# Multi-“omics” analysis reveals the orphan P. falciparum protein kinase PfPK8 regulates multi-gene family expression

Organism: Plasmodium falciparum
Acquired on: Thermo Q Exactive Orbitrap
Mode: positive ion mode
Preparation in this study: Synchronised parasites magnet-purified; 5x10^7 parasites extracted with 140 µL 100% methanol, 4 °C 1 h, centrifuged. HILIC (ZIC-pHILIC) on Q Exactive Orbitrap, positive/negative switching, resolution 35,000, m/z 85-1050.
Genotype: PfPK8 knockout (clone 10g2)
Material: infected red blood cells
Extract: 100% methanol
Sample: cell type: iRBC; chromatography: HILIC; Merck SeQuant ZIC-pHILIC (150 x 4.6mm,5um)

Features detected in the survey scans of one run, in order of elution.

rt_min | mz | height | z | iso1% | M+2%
5.37 | 701.556 | 2.6e5 | - | - | -
5.38 | 877.803 | 3.2e5 | - | - | -
5.38 | 759.500 | 3.2e5 | - | - | -
5.40 | 337.679 | 2.7e5 | - | - | -
5.41 | 378.348 | 6.1e5 | - | - | -
5.41 | 336.326 | 2.3e5 | - | - | -
5.43 | 86.066 | 8.0e5 | - | - | -
5.43 | 260.149 | 6.9e5 | - | - | -
5.43 | 739.511 | 2.6e5 | - | - | -
5.43 | 397.271 | 2.4e5 | - | - | -
5.43 | 171.101 | 2.1e5 | - | - | -
5.44 | 195.123 | 6.4e5 | - | - | -
5.44 | 87.847 | 4.9e5 | - | - | -
5.44 | 269.160 | 2.9e5 | - | - | -
5.44 | 735.640 | 2.3e5 | - | - | -
5.46 | 87.287 | 5.9e5 | - | - | -
5.46 | 755.540 | 5.0e5 | - | - | -
5.46 | 1130.300 | 4.3e5 | - | - | -
5.47 | 760.358 | 4.6e5 | - | - | -
5.47 | 434.243 | 2.7e5 | - | - | -
5.47 | 530.282 | 2.6e5 | - | - | -
5.49 | 300.278 | 5.1e5 | - | - | -
5.49 | 213.098 | 4.6e5 | - | - | -
5.49 | 89.842 | 4.4e5 | - | - | -
5.49 | 797.588 | 4.1e5 | - | - | -
5.51 | 752.560 | 8.9e5 | - | - | -
5.51 | 353.266 | 5.4e5 | - | - | -
5.51 | 228.196 | 2.6e5 | - | - | -
5.51 | 274.274 | 2.0e5 | - | - | -
5.52 | 832.585 | 7.2e5 | - | - | -
5.52 | 691.509 | 2.7e5 | - | - | -
5.52 | 480.344 | 2.5e5 | - | - | -
5.54 | 279.159 | 6.4e5 | - | - | -
5.54 | 402.267 | 2.1e5 | - | - | -
5.55 | 87.511 | 1.2e6 | - | - | -
5.55 | 86.952 | 5.6e5 | - | - | -
5.55 | 298.310 | 5.4e5 | - | - | -
5.55 | 792.632 | 4.9e5 | - | - | -
5.55 | 585.528 | 4.7e5 | - | - | -
5.55 | 184.067 | 3.7e5 | - | - | -
5.55 | 734.638 | 3.3e5 | - | - | -
5.55 | 239.237 | 2.6e5 | - | - | -
5.55 | 873.771 | 2.4e5 | - | - | -
5.55 | 687.577 | 2.2e5 | - | - | -
5.57 | 760.771 | 1.1e6 | - | - | -
5.58 | 816.639 | 4.7e5 | - | - | -
5.58 | 179.106 | 4.0e5 | - | - | -
5.60 | 340.260 | 5.5e5 | - | - | -
5.60 | 765.606 | 4.2e5 | - | - | -
5.60 | 815.631 | 2.7e5 | - | - | -
5.60 | 397.271 | 2.4e5 | - | - | -
5.60 | 902.816 | 1.8e5 | - | - | -
5.61 | 130.050 | 5.9e5 | - | - | -
5.61 | 104.070 | 5.5e5 | - | - | -
5.61 | 701.559 | 4.5e5 | - | - | -
5.61 | 733.614 | 3.1e5 | - | - | -
5.61 | 144.138 | 2.1e5 | - | - | -
5.63 | 760.700 | 1.3e6 | - | - | -
5.63 | 760.806 | 6.2e5 | - | - | -
5.63 | 223.063 | 2.1e5 | - | - | -
5.63 | 320.208 | 1.5e5 | - | - | -
5.65 | 496.341 | 2.4e5 | - | - | -
5.65 | 124.087 | 1.9e5 | - | - | -
5.66 | 171.101 | 2.2e5 | - | - | -
5.69 | 250.189 | 1.6e5 | - | - | -
5.71 | 795.575 | 8.6e5 | - | - | -
5.71 | 603.535 | 4.9e5 | - | - | -
5.71 | 1056.288 | 4.7e5 | - | - | -
5.72 | 577.519 | 8.3e5 | - | - | -
5.72 | 86.066 | 7.6e5 | - | - | -
5.72 | 642.595 | 5.7e5 | - | - | -
5.72 | 348.772 | 5.1e5 | - | - | -
5.72 | 627.576 | 4.3e5 | - | - | -
5.72 | 87.846 | 4.1e5 | - | - | -
5.72 | 691.509 | 4.1e5 | - | - | -
5.72 | 401.341 | 3.9e5 | - | - | -
5.72 | 86.178 | 3.0e5 | - | - | -
5.72 | 101.071 | 1.7e5 | - | - | -
5.77 | 384.187 | 8.5e5 | - | - | -
5.79 | 369.240 | 3.8e5 | - | - | -
5.80 | 219.134 | 4.3e5 | - | - | -
5.82 | 343.161 | 7.5e5 | - | - | -
5.82 | 701.557 | 2.1e5 | - | - | -
5.83 | 792.631 | 4.3e5 | - | - | -
5.83 | 480.345 | 2.2e5 | - | - | -
5.85 | 663.574 | 4.3e5 | - | - | -
5.85 | 832.585 | 3.7e5 | - | - | -
5.85 | 753.562 | 2.3e5 | - | - | -
5.85 | 733.614 | 2.2e5 | - | - | -
5.85 | 353.266 | 1.9e5 | - | - | -
5.86 | 764.528 | 4.1e5 | - | - | -
5.86 | 815.630 | 2.9e5 | - | - | -
5.86 | 350.316 | 1.9e5 | - | - | -
5.86 | 190.107 | 1.8e5 | - | - | -
5.88 | 822.602 | 3.6e5 | - | - | -
5.88 | 124.039 | 3.6e5 | - | - | -
5.88 | 104.070 | 3.5e5 | - | - | -
5.88 | 688.586 | 3.3e5 | - | - | -
5.88 | 841.713 | 1.9e5 | - | - | -
5.89 | 578.521 | 2.1e5 | - | - | -
5.89 | 248.149 | 1.9e5 | - | - | -
5.91 | 223.096 | 4.7e5 | - | - | -
5.91 | 850.779 | 4.2e5 | - | - | -
5.91 | 302.150 | 4.1e5 | - | - | -
5.91 | 793.557 | 2.0e5 | - | - | -
5.91 | 130.159 | 1.9e5 | - | - | -
5.93 | 177.127 | 4.2e5 | - | - | -
5.94 | 86.066 | 6.6e5 | - | - | -
5.94 | 980.276 | 1.9e5 | - | - | -
5.94 | 85.842 | 1.5e5 | - | - | -
5.96 | 86.952 | 3.9e5 | - | - | -
5.96 | 87.847 | 3.7e5 | - | - | -
5.96 | 658.540 | 2.4e5 | - | - | -
5.96 | 739.510 | 2.1e5 | - | - | -
5.96 | 1204.329 | 1.7e5 | - | - | -
5.97 | 760.701 | 9.1e5 | - | - | -
5.97 | 369.240 | 3.5e5 | - | - | -
5.97 | 86.178 | 3.5e5 | - | - | -
5.97 | 89.842 | 2.5e5 | - | - | -
5.99 | 215.139 | 1.0e6 | - | - | -
5.99 | 760.468 | 8.6e5 | - | - | -
5.99 | 234.134 | 3.3e5 | - | - | -
6.01 | 615.403 | 4.3e5 | - | - | -
6.01 | 357.282 | 4.2e5 | - | - | -
6.01 | 299.306 | 1.9e5 | - | - | -
6.02 | 735.504 | 2.2e5 | - | - | -
6.04 | 691.508 | 3.7e5 | - | - | -
6.04 | 801.618 | 1.8e5 | - | - | -
6.04 | 378.212 | 1.8e5 | - | - | -
6.05 | 87.621 | 5.3e5 | - | - | -
6.05 | 801.683 | 2.1e5 | - | - | -
6.05 | 606.554 | 1.8e5 | - | - | -
6.07 | 86.952 | 3.3e5 | - | - | -
6.08 | 675.542 | 1.7e5 | - | - | -
6.10 | 87.176 | 5.9e5 | - | - | -
6.10 | 797.587 | 4.5e5 | - | - | -
6.10 | 530.282 | 3.4e5 | - | - | -
6.10 | 625.559 | 1.7e5 | - | - | -
6.10 | 192.138 | 1.7e5 | - | - | -
6.12 | 851.786 | 1.7e5 | - | - | -
6.13 | 761.441 | 6.8e5 | - | - | -
6.13 | 429.373 | 1.6e5 | - | - | -
6.13 | 689.557 | 1.6e5 | - | - | -
6.13 | 177.091 | 1.4e5 | - | - | -
6.15 | 1056.289 | 3.2e5 | - | - | -
6.15 | 798.536 | 1.8e5 | - | - | -
6.15 | 615.568 | 1.3e5 | - | - | -
6.15 | 85.842 | 1.2e5 | - | - | -
6.16 | 146.980 | 5.6e5 | - | - | -
6.16 | 753.562 | 4.8e5 | - | - | -
6.16 | 130.050 | 3.3e5 | - | - | -
6.16 | 765.608 | 3.2e5 | - | - | -
6.16 | 250.188 | 3.1e5 | - | - | -
6.16 | 87.287 | 2.8e5 | - | - | -
6.16 | 246.133 | 1.8e5 | - | - | -
6.18 | 648.629 | 6.3e5 | - | - | -
6.18 | 151.096 | 6.1e5 | - | - | -
6.18 | 214.090 | 4.2e5 | - | - | -
6.18 | 90.409 | 2.7e5 | - | - | -
6.18 | 220.118 | 1.9e5 | - | - | -
6.18 | 453.343 | 1.8e5 | - | - | -
6.18 | 123.055 | 1.3e5 | - | - | -
6.19 | 195.122 | 4.8e5 | - | - | -
6.21 | 87.176 | 5.5e5 | - | - | -
6.21 | 1128.318 | 3.0e5 | - | - | -
6.23 | 688.586 | 3.4e5 | - | - | -
6.23 | 86.178 | 3.3e5 | - | - | -
6.23 | 606.553 | 2.5e5 | - | - | -
6.23 | 759.501 | 1.5e5 | - | - | -
6.24 | 87.400 | 1.3e6 | - | - | -
6.26 | 1130.307 | 3.4e5 | - | - | -
6.26 | 124.087 | 3.4e5 | - | - | -
6.26 | 729.526 | 2.9e5 | - | - | -
6.26 | 922.783 | 2.5e5 | - | - | -
6.26 | 981.278 | 1.5e5 | - | - | -
6.27 | 904.828 | 1.5e5 | - | - | -
6.29 | 663.574 | 2.6e5 | 1 | 52 | -
6.29 | 130.966 | 2.5e5 | - | - | -
6.30 | 87.511 | 5.1e5 | - | - | -
6.30 | 788.461 | 4.1e5 | - | - | -
6.30 | 793.559 | 2.9e5 | - | - | -
6.30 | 336.201 | 2.8e5 | - | - | -
6.30 | 185.128 | 1.5e5 | - | - | -
6.34 | 123.080 | 1.4e5 | - | - | -
6.34 | 706.595 | 1.4e5 | - | - | -
6.35 | 1129.314 | 3.1e5 | - | - | -
6.35 | 815.625 | 2.3e5 | - | - | -
6.37 | 440.250 | 1.4e6 | - | - | -
6.37 | 87.735 | 1.3e6 | - | - | -
6.37 | 86.066 | 4.6e5 | - | - | -
6.37 | 86.178 | 2.5e5 | - | - | -
6.37 | 355.063 | 2.4e5 | - | - | -
6.37 | 578.521 | 1.9e5 | - | - | -
6.37 | 111.044 | 1.4e5 | - | - | -
6.39 | 177.091 | 2.5e5 | - | - | -
6.39 | 132.065 | 2.4e5 | - | - | -
6.39 | 232.154 | 2.4e5 | - | - | -
6.39 | 115.075 | 1.2e5 | - | - | -
6.40 | 739.510 | 2.6e5 | - | - | -
6.40 | 524.371 | 2.2e5 | - | - | -
